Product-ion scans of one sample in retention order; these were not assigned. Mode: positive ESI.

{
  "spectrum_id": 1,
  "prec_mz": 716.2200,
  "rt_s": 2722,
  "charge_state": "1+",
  "peakList": [[184.0313,999],[355.1497,709],[356.1666,215],[357.1082,611],[371.1993,835],[372.1221,422],[373.0913,860],[375.2039,145],[447.2015,90],[521.1364,122],[554.5011,75],[579.4414,405],[653.3168,115],[657.5239,147],[671.3763,328],[680.5203,78],[698.6096,269],[699.5947,146]]
}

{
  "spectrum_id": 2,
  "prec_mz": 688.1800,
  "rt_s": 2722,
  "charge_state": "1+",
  "peakList": [[184.0727,91],[223.0635,279],[225.0458,173],[281.0506,193],[282.0518,96],[283.0487,112],[285.0095,369],[286.0112,123],[287.0058,229],[299.0618,205],[300.0641,97],[301.0582,182],[343.0151,141],[355.0699,784],[356.0707,417],[357.0675,999],[359.0267,136],[361.0263,154]]
}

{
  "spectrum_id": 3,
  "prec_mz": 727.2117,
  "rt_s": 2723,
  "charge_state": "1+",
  "peakList": [[95.0856,76],[97.1014,27],[109.1004,46],[111.1164,23],[120.9658,35],[121.1006,31],[123.1167,23],[135.1170,22],[146.9818,999],[184.0732,180],[211.2061,25],[237.2201,21],[492.2565,21],[521.4552,151],[522.4582,181],[543.4366,91],[544.4424,73],[655.0641,25]]
}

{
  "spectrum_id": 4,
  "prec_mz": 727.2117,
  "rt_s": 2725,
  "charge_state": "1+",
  "peakList": [[184.0837,21],[487.3020,28],[543.5552,139],[544.4698,96],[607.6877,22],[629.6467,134],[664.4697,21],[667.4819,999],[668.4882,754],[669.4180,43],[681.5242,29],[682.4347,82]]
}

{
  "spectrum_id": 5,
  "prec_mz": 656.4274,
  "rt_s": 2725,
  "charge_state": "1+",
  "peakList": [[118.0500,26],[443.1769,54],[499.2396,999],[555.3021,596],[611.3645,126]]
}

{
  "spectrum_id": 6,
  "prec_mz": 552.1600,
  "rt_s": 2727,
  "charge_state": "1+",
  "peakList": [[237.0168,999],[503.0618,249],[533.6934,23],[534.9412,265]]
}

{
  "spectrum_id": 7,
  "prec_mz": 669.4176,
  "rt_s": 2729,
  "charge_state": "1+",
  "peakList": [[416.0015,120],[430.9915,329],[432.0542,808],[474.0329,165],[503.0694,222],[504.0875,814],[522.2205,129],[539.4422,110],[563.1440,282],[564.0989,999],[571.5015,140],[605.5203,74],[609.3016,73],[611.2620,238],[613.3073,775],[623.5071,146],[624.4261,231],[651.5853,233]]
}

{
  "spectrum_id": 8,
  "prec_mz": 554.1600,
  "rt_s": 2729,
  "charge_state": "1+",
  "peakList": [[141.8128,20],[237.0792,999],[238.0794,317],[239.0756,622],[301.0589,29],[305.7697,24],[348.8599,26],[499.2310,27]]
}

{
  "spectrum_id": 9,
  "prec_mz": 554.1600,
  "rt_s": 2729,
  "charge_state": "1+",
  "peakList": [[237.0233,999],[238.0141,357],[239.0168,732],[491.4034,20],[504.4306,36],[505.0986,423],[509.4662,58],[535.6864,39],[536.9272,496]]
}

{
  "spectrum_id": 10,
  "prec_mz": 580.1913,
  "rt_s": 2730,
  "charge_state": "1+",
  "peakList": [[237.0869,397],[265.2596,295],[266.2730,194],[267.2583,192],[323.3105,163],[463.4281,133],[482.4003,168],[505.5318,240],[517.5527,318],[520.3348,417],[534.4838,204],[535.4761,999],[544.4796,143],[561.5085,528],[562.4222,782],[563.4198,222],[564.2318,234],[571.5569,263]]
}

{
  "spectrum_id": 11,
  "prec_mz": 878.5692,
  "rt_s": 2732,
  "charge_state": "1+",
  "peakList": [[183.9947,999],[550.3787,48],[566.4515,22],[568.4154,36],[577.5865,22],[634.5911,86],[693.6177,116],[791.5345,182],[793.6140,49],[833.7040,30],[860.3497,33],[861.1277,42]]
}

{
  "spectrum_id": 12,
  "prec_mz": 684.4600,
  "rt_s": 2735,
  "peakList": [[149.0448,242],[184.0734,234],[221.0842,370],[225.0428,225],[239.0951,156],[281.0510,125],[285.0087,135],[295.1034,54],[299.0617,194],[341.0178,657],[355.0695,883],[359.0283,999],[400.9834,111],[429.0885,777],[475.0025,88],[499.2386,293],[555.3008,357],[611.3633,205]]
}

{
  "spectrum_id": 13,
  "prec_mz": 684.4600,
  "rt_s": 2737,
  "peakList": [[221.1682,21],[267.0516,20],[340.9665,138],[341.9393,20],[355.0526,185],[429.0938,999],[430.0949,131],[445.1511,37],[499.3848,20],[579.1784,51],[603.5245,22],[611.3277,371],[621.4116,40],[639.4565,47],[641.4168,30],[666.5831,59]]
}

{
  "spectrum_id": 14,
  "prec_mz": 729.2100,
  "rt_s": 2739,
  "peakList": [[184.0204,999],[184.9365,116],[544.6089,32],[545.6041,33],[546.5845,24],[631.5680,21],[668.7107,30],[669.5153,325],[670.5015,120],[710.6906,37],[711.7468,56]]
}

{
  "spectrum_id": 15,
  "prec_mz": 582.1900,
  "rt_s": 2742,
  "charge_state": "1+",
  "peakList": [[237.0425,334],[311.2167,34],[371.1601,130],[501.4893,42],[503.1579,94],[505.1863,51],[506.3727,23],[519.3393,95],[522.2591,27],[524.4513,31],[526.3088,58],[533.1142,999],[534.1763,36],[536.4595,47],[537.5717,72],[563.6439,27],[564.4353,82],[565.4277,33]]
}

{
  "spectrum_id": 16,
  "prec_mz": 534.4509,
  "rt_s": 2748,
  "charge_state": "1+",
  "peakList": [[155.0682,124],[183.1750,80],[446.2407,161],[447.4258,142],[460.3804,112],[461.3687,147],[471.2883,237],[474.1622,129],[474.9170,188],[475.8636,82],[476.5335,129],[488.5318,123],[489.3388,511],[492.5133,95],[499.2780,159],[516.4869,999],[517.4359,412],[525.8018,130]]
}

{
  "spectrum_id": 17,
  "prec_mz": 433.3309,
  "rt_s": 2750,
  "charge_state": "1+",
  "peakList": [[98.9842,999],[149.0232,381],[208.9529,114],[210.9498,158],[320.9210,22]]
}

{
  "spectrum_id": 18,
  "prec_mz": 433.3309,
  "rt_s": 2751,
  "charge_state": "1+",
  "peakList": [[85.0865,291],[99.0739,127],[127.0496,557],[141.0390,523],[148.9289,169],[211.0057,55],[275.0427,999],[289.0219,983],[293.2191,253],[307.1704,256],[318.8784,85],[320.8754,531],[321.8346,40],[322.9037,391],[323.8148,36],[375.1632,28],[415.3658,141],[416.2841,45]]
}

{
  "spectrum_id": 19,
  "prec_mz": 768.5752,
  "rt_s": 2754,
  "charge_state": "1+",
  "peakList": [[95.0857,62],[109.1013,43],[123.1168,26],[184.0730,22],[198.9741,211],[239.2370,93],[313.2739,150],[551.5028,999]]
}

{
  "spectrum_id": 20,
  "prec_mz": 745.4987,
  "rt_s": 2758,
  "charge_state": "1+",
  "peakList": [[176.9710,26],[194.9566,999],[415.2261,27],[489.2713,42],[551.5167,777],[552.3428,22],[573.5151,454],[591.5349,75],[727.5913,22]]
}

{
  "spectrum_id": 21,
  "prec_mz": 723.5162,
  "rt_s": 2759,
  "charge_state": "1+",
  "peakList": [[106.0955,34],[123.8621,36],[146.9817,305],[184.0730,360],[185.0770,64],[186.0786,35],[195.0810,30],[199.9418,35],[217.2526,32],[221.0224,42],[295.7662,41],[500.4856,71],[534.5172,38],[540.4741,999],[566.5367,34],[638.8848,34],[664.4730,58],[715.7158,30]]
}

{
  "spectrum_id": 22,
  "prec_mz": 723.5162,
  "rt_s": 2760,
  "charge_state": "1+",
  "peakList": [[184.0375,29],[359.2896,33],[360.2878,37],[364.3922,87],[365.2809,101],[540.4896,57],[551.4480,21],[625.6610,34],[663.5762,38],[664.5260,999],[665.5703,47],[678.6593,34],[705.4290,112],[706.5898,29],[723.5134,68]]
}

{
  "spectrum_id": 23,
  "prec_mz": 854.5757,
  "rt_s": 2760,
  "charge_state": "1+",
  "peakList": [[95.0857,25],[102.0551,28],[120.9662,215],[124.0371,78],[184.0732,243],[207.9981,37],[222.0137,999],[305.9800,27],[487.2220,78],[655.5062,84],[753.4797,26],[767.4576,45],[769.4908,63]]
}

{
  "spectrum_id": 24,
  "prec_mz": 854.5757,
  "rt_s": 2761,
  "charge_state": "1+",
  "peakList": [[183.9618,61],[221.9129,542],[551.5526,65],[588.2526,82],[609.5138,69],[610.5106,480],[633.4919,75],[655.5580,137],[669.6296,286],[753.4562,999],[754.4573,37],[767.5334,176],[769.5137,216],[791.6548,56],[794.4851,87],[808.5476,42],[809.5393,130],[836.5994,228]]
}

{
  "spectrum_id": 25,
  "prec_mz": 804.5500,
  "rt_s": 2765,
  "peakList": [[183.9842,999],[221.9342,93],[280.9830,46],[355.0724,21],[370.9920,33],[429.0292,51],[444.9662,33],[503.1184,58],[605.5348,38],[619.5481,112],[703.5072,87],[727.2301,45],[741.0284,76],[745.5444,35],[786.6272,110]]
}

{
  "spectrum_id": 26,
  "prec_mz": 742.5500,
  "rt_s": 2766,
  "peakList": [[183.9887,297],[599.6097,59],[601.4984,507],[618.6545,56],[641.4261,41],[644.6466,42],[648.5641,34],[649.5498,72],[661.5013,39],[663.4109,45],[668.5753,48],[679.5648,81],[683.5221,407],[684.6277,53],[697.4246,999],[698.4862,45],[724.6287,177],[725.6072,97]]
}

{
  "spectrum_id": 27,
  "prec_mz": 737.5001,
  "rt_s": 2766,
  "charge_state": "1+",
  "peakList": [[95.0853,36],[118.0500,74],[124.9999,52],[126.9151,31],[167.1559,27],[167.2054,31],[184.0732,999],[185.0766,219],[186.0779,140],[193.0736,26],[222.9169,26],[242.2229,29],[353.6935,29],[359.1119,30],[427.5234,29],[565.5024,89],[656.2446,28],[737.5101,54]]
}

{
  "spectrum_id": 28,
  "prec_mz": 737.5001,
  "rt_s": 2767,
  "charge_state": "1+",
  "peakList": [[184.0777,116],[383.3781,25],[552.5344,65],[565.6912,117],[595.6746,71],[596.5363,999],[597.4266,26],[620.5505,42],[632.6172,26],[674.5690,31],[677.7589,21],[679.6404,24],[692.5896,92],[719.5802,168]]
}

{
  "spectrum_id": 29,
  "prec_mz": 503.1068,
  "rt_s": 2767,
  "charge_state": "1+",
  "peakList": [[147.0657,82],[149.0449,999],[167.0554,205],[221.0842,200],[239.0945,88],[281.0513,694],[299.0620,902],[326.9656,117],[341.0178,134],[344.9764,458],[359.0285,213],[399.0069,22],[415.0367,398]]
}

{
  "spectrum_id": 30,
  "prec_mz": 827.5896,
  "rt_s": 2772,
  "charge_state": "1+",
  "peakList": [[91.0544,25],[93.0700,22],[95.0857,43],[97.0648,28],[102.0551,999],[107.0857,21],[109.1011,29],[119.0855,23],[121.1012,42],[135.1168,28],[184.0731,83],[243.9951,33],[279.2682,106],[305.9807,61],[306.9814,24],[324.2904,34],[644.4725,37],[767.4781,23]]
}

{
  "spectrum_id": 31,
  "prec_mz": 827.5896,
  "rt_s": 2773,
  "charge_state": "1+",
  "peakList": [[269.1094,23],[324.2467,277],[361.2384,155],[441.2424,34],[496.2713,72],[542.2410,342],[583.4962,999],[584.1512,30],[764.4504,20],[767.4801,61],[768.4603,49],[781.8911,44],[782.5638,275],[809.5890,65]]
}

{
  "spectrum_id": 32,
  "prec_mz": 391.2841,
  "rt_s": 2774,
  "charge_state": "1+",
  "peakList": [[113.0457,374],[148.9370,954],[166.9281,179],[261.1246,224],[278.0728,23],[279.1044,999],[373.2463,68]]
}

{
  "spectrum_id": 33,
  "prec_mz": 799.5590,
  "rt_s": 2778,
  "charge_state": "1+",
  "peakList": [[184.0830,136],[461.4004,99],[462.2852,175],[551.6417,131],[552.5615,999],[581.4297,200],[607.8301,75],[614.6422,319],[627.6166,105],[698.7125,57],[739.5455,72],[740.4519,92],[741.4967,222],[743.4995,258],[754.5582,148],[781.6121,451],[782.7148,86],[799.5681,430]]
}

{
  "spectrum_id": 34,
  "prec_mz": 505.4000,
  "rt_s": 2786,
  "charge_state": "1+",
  "peakList": [[221.0116,90],[222.0309,54],[281.0331,614],[282.0323,268],[283.0796,999],[341.1228,81],[343.0334,108],[417.0688,271],[418.0362,136],[424.4819,49],[442.2765,72],[447.1567,84],[460.3060,419],[469.3492,72],[487.3746,562],[488.3767,145],[489.2454,128],[505.3929,309]]
}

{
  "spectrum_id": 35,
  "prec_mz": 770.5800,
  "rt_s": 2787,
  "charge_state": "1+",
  "peakList": [[551.5342,191],[552.5596,307],[553.5305,999],[554.3875,24],[599.5013,369]]
}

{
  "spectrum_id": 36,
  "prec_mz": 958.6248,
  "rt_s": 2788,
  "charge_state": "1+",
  "peakList": [[214.1312,40],[254.2033,46],[287.0163,38],[311.3790,40],[351.2003,57],[546.5566,45],[644.6938,41],[651.5857,210],[652.7761,237],[653.6761,999],[702.3198,57],[718.8910,42],[726.6687,45],[741.7061,54],[765.8656,45],[900.6539,124],[915.7258,67],[940.7085,273]]
}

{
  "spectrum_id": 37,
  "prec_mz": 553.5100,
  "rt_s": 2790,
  "peakList": [[123.0567,125],[124.1298,58],[137.0719,97],[138.0513,46],[139.1129,46],[151.1190,86],[221.1645,95],[222.1676,107],[239.1590,909],[240.1685,999],[241.1736,197],[504.1480,64],[508.4983,47],[535.4514,55],[536.1563,129]]
}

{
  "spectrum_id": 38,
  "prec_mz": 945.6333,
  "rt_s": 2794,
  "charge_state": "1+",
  "peakList": [[219.1826,177],[233.2175,47],[279.2085,393],[362.2340,224],[522.2709,47],[564.4575,106],[579.5801,71],[608.5897,80],[624.5830,999],[657.4772,51],[693.6555,45],[732.9531,49],[783.6616,71],[787.6962,61],[799.6771,219],[826.4564,76],[828.7333,72],[927.8262,110]]
}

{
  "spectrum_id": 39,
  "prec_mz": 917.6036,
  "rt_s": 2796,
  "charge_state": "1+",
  "peakList": [[195.0722,863],[219.1461,453],[362.3239,461],[470.4984,703],[471.4771,441],[524.3383,253],[551.7216,282],[564.3432,628],[612.6974,617],[629.6415,999],[742.6622,275],[745.5770,445],[799.6686,941],[852.6232,279],[857.5146,360],[881.9327,268],[899.4579,639],[900.4158,721]]
}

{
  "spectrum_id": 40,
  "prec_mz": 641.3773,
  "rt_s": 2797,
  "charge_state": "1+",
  "peakList": [[194.9332,999],[356.0746,141],[371.1271,151],[372.1577,144],[429.1955,100],[445.1838,80],[483.4544,117],[534.9656,112],[544.4620,102],[560.6049,95],[577.4977,156],[578.5336,290],[581.4364,201],[583.5390,160],[596.4907,246],[622.7611,129],[623.5745,439],[624.5325,126]]
}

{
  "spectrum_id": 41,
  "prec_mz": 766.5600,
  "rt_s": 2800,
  "peakList": [[184.0650,221],[198.8855,999],[375.2273,115],[403.3255,68],[437.2932,99],[511.2537,310],[512.3370,71],[549.6165,181],[581.5844,67],[613.5740,180],[625.5396,912],[643.5375,137],[693.5782,67],[703.6611,130],[707.4749,105],[721.5963,94],[748.5664,211],[749.5684,197]]
}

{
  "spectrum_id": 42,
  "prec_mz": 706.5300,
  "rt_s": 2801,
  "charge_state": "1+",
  "peakList": [[184.0178,999],[184.9627,271],[185.9502,124],[661.5959,29],[688.6140,42],[706.5306,21]]
}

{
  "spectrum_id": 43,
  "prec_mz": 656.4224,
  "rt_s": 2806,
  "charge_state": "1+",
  "peakList": [[443.1768,49],[499.2394,999],[555.3018,639],[611.3640,148]]
}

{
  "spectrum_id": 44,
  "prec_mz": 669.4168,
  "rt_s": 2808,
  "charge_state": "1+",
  "peakList": [[416.1149,143],[431.1180,490],[432.0255,999],[473.1671,319],[474.1687,342],[504.0896,543],[522.1180,219],[563.0261,211],[564.0929,736],[571.4776,181],[606.5325,229],[611.3987,793],[612.4680,173],[613.3307,471],[623.6959,155],[624.5413,384],[650.5531,319],[651.5610,459]]
}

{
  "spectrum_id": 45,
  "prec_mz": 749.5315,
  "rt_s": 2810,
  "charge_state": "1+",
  "peakList": [[184.0768,715],[184.9972,264],[364.3345,264],[386.2704,119],[492.1047,119],[566.7413,101],[577.5981,432],[578.5188,252],[606.6400,148],[651.6399,204],[686.9146,127],[689.6960,122],[690.5157,344],[691.4465,984],[704.3822,180],[705.4836,122],[731.5198,999],[732.6458,190]]
}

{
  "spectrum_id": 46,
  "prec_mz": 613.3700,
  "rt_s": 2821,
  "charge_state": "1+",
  "peakList": [[443.1769,20],[444.1800,107],[445.1832,128],[499.2399,57],[500.2426,478],[501.2460,999],[556.3058,37],[557.3085,177]]
}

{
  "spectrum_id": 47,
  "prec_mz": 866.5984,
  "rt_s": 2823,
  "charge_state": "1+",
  "peakList": [[258.1051,999],[324.3795,113],[565.1533,119],[577.5510,113],[593.6604,132],[609.6277,931],[626.5001,158],[654.1211,115],[655.2118,161],[681.6943,532],[765.5239,375],[785.5630,164],[794.6273,105],[803.2306,342],[803.8501,125],[808.8206,257],[834.5250,143],[848.7108,349]]
}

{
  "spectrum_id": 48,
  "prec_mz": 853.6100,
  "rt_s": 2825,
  "peakList": [[324.2650,106],[350.3267,126],[361.3001,79],[387.3453,73],[496.3984,22],[522.3761,45],[542.2720,177],[568.3124,111],[609.5302,999],[808.4575,319]]
}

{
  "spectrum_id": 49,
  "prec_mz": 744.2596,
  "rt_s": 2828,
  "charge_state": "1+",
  "peakList": [[184.0812,39],[223.0090,27],[267.0029,28],[281.0170,70],[297.0703,53],[340.9907,44],[355.0930,267],[371.0951,227],[429.0974,999],[445.1227,378],[503.1470,25],[519.1409,51],[651.0724,83],[667.0862,421],[681.2053,263],[684.6028,100],[685.6564,25],[726.7751,25]]
}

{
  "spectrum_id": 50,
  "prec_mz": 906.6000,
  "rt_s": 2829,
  "peakList": [[266.9761,186],[281.1317,208],[340.9791,259],[355.1166,553],[429.1187,999],[430.1563,188],[601.6248,363],[627.6259,200],[647.7487,239],[752.6956,93],[754.0984,101],[825.3535,108],[833.5266,136],[843.8726,281],[848.5867,335],[861.6970,162],[888.5885,691],[889.7780,304]]
}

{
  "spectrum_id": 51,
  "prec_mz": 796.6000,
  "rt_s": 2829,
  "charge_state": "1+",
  "peakList": [[95.0857,66],[97.1014,27],[109.1013,43],[123.1170,23],[184.0733,66],[239.2364,30],[240.2403,27],[265.2527,45],[266.2563,36],[313.2740,42],[314.2769,44],[339.2896,55],[340.2934,54],[341.2961,27],[552.5082,27],[577.5182,156],[578.5222,282],[579.5260,999]]
}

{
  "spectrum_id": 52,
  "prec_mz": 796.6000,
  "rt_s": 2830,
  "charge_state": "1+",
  "peakList": [[552.5491,35],[577.5922,158],[578.5808,313],[579.5204,999],[580.2457,43],[625.5210,50]]
}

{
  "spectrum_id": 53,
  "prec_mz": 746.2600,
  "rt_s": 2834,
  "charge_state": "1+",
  "peakList": [[355.0956,161],[356.1891,60],[357.1110,208],[371.1686,173],[372.0459,68],[373.1263,220],[429.0568,399],[430.1482,382],[431.0547,999],[445.1555,206],[446.1253,189],[447.0688,434],[575.5441,152],[653.2755,98],[668.3210,102],[669.1597,819],[683.1838,590],[728.4779,61]]
}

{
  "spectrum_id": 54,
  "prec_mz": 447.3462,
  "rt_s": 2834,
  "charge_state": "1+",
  "peakList": [[99.1029,122],[141.0908,679],[148.9404,70],[287.9762,32],[289.0753,999],[307.1538,319],[431.1837,51]]
}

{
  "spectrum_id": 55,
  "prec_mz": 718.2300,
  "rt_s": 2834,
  "peakList": [[281.1722,91],[355.1674,83],[356.2514,80],[357.1461,91],[371.0694,111],[373.1864,230],[429.1820,418],[430.1010,365],[431.0759,669],[445.1075,101],[446.1669,98],[447.1053,341],[521.3188,127],[620.6898,112],[667.4764,117],[669.0231,999],[683.1182,670],[700.5358,190]]
}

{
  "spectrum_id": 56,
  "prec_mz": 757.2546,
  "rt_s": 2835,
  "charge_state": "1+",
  "peakList": [[141.0140,51],[141.8889,53],[144.0431,47],[180.7790,58],[184.0733,999],[185.0766,333],[186.0769,168],[198.1341,66],[285.9228,56],[350.3195,60],[384.8698,66],[414.2685,59],[496.2888,58],[499.4706,50],[549.9545,51],[637.8143,54]]
}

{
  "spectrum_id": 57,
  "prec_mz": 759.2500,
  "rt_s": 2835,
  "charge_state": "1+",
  "peakList": [[183.9772,999],[185.0081,79],[281.0412,336],[282.0388,258],[355.2020,76],[429.1661,179],[430.1481,270],[503.1656,277],[504.0842,393],[564.2438,73],[594.1213,134],[598.4469,68],[653.7996,68],[699.6071,78],[700.5269,149],[722.9818,106],[741.0160,130],[741.8649,66]]
}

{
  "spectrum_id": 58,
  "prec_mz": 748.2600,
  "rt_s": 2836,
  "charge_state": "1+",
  "peakList": [[183.9861,272],[357.1196,222],[358.1389,183],[373.1974,259],[375.1232,147],[429.1744,145],[430.1796,228],[431.0863,794],[432.0982,555],[433.1595,687],[447.1786,299],[448.1549,228],[449.1470,276],[655.1704,169],[670.3063,217],[671.2192,999],[685.2323,677],[730.4213,168]]
}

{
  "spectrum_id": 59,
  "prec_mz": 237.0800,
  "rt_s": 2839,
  "peakList": [[116.9683,563],[134.9788,80],[152.9894,26],[195.0362,999],[237.0803,482]]
}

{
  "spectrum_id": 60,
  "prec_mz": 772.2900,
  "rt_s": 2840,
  "peakList": [[184.0114,20],[194.9255,999],[195.8482,55],[441.2155,21],[577.5602,461],[578.5383,321],[579.2750,32],[599.5499,681],[600.5322,481],[601.6710,96],[617.6158,66],[618.6307,49],[754.7089,24]]
}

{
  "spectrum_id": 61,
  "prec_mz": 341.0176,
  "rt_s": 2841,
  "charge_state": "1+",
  "peakList": [[83.1124,67],[95.0949,134],[97.0692,128],[111.1494,84],[123.1016,112],[179.2137,35],[249.2722,81],[265.3095,48],[267.2509,210],[281.2675,55],[285.3144,386],[295.1834,50],[296.1996,62],[304.3177,37],[322.2915,159],[323.3310,210],[325.0116,999],[325.9743,64]]
}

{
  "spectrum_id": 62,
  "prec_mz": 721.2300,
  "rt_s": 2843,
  "peakList": [[125.0005,24],[184.0732,999],[185.0769,204],[186.0777,84]]
}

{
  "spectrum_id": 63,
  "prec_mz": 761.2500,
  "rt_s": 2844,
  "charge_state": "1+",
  "peakList": [[183.9635,999],[185.0706,105],[281.0443,75],[282.1098,61],[429.1135,55],[501.2252,54],[505.1192,121],[506.2006,197],[576.5328,89],[588.4843,108],[589.5247,319],[619.9682,65],[620.7217,55],[701.8513,64],[702.6149,58],[718.5402,55],[742.6388,130],[743.5345,237]]
}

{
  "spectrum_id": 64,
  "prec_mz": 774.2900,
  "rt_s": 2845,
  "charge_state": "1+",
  "peakList": [[184.0620,852],[194.9928,850],[196.0040,221],[196.9720,190],[388.3758,191],[392.3039,205],[567.2710,235],[578.5903,505],[579.6158,524],[580.7034,539],[589.5444,350],[600.5586,299],[601.5361,999],[602.5951,522],[603.6656,480],[697.0679,204],[729.5400,211],[756.4757,688]]
}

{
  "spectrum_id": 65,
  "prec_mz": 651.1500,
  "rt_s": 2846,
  "peakList": [[140.9766,131],[145.0667,94],[183.0991,118],[184.0759,132],[201.1374,105],[221.0320,116],[239.1434,106],[267.2184,133],[341.3065,999],[367.2421,205],[429.0083,95],[489.1176,131],[593.3597,130],[594.3779,767],[595.3824,541],[605.6619,96],[632.4805,229],[633.5184,326]]
}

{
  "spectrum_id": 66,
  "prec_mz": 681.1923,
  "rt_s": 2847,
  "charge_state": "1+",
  "peakList": [[162.9539,101],[206.9815,63],[236.9967,999],[237.7496,30],[281.0171,23],[311.0439,122],[355.0573,24],[385.0750,120],[429.1320,23],[459.0682,103],[662.4390,159],[663.5314,119]]
}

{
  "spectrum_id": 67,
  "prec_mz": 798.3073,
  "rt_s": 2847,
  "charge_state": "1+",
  "peakList": [[100.1122,999],[184.0732,495],[195.0027,113],[253.1998,36],[296.0828,39],[324.2300,39],[335.7784,36],[366.7864,37],[441.6645,32],[572.3889,40],[602.0018,34],[606.5900,37],[646.2229,42]]
}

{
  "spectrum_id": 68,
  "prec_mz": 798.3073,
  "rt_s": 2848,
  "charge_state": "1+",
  "peakList": [[184.1419,143],[577.6349,158],[578.5945,353],[579.6514,846],[580.5685,999],[581.5523,515],[603.6279,203],[613.6396,281],[625.0317,64],[625.6415,112],[626.6411,106],[627.6030,42],[667.0970,48],[735.5045,57],[738.4879,46],[763.4137,50],[779.7062,77],[780.6334,181]]
}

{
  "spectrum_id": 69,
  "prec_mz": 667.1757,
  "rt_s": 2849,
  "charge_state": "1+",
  "peakList": [[311.2552,30],[333.2274,22],[355.1110,26],[429.1069,28],[543.4327,42],[585.8060,24],[603.6423,57],[604.6382,39],[608.5806,21],[621.4000,132],[622.3641,999],[648.5361,51],[649.5492,133],[650.7047,34]]
}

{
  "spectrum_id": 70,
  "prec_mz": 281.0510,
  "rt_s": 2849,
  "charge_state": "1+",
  "peakList": [[254.9630,18],[265.0199,120],[266.9991,24],[281.0514,999]]
}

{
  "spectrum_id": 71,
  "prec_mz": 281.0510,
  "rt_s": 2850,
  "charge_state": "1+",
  "peakList": [[151.0638,59],[155.1784,38],[165.0949,50],[179.1955,63],[193.0713,63],[197.2243,35],[207.1120,75],[221.2299,341],[223.2586,47],[235.2612,128],[237.2199,42],[239.2117,65],[245.2531,100],[249.2587,47],[252.2662,47],[262.2608,50],[263.1662,999],[264.0382,88]]
}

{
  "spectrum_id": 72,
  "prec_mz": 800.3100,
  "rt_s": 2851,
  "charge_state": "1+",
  "peakList": [[184.0784,430],[363.1965,240],[469.2429,181],[490.9927,145],[525.3736,390],[581.5125,443],[582.4149,683],[614.7465,219],[615.5275,641],[627.3577,320],[659.6721,296],[669.2318,153],[688.4929,152],[742.8765,216],[743.6157,561],[744.5128,999],[781.7515,369],[782.6925,664]]
}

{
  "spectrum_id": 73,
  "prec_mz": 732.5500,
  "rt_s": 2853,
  "peakList": [[183.9571,999],[184.9617,231],[185.9534,101]]
}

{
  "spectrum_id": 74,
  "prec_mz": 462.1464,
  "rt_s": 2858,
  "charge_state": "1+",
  "peakList": [[96.9573,47],[147.8353,55],[149.0446,291],[150.0036,51],[150.0434,89],[202.0471,49],[225.0438,68],[252.0556,46],[341.0169,188],[342.0184,572],[359.0274,431],[360.0287,999],[372.8572,46],[379.0130,52],[430.0905,138]]
}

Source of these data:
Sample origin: Mus musculus
MS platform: LTQ Orbitrap Velos
Preparation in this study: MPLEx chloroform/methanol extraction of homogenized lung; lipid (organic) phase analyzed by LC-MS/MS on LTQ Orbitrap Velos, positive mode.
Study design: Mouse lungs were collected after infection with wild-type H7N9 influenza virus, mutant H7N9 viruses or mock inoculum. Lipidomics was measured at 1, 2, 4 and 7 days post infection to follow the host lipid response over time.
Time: 7 days
Method: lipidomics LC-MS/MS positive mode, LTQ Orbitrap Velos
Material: lung
Dataset: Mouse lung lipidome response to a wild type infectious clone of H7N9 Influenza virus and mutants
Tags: omics, lipidomics, H7N9
MassIVE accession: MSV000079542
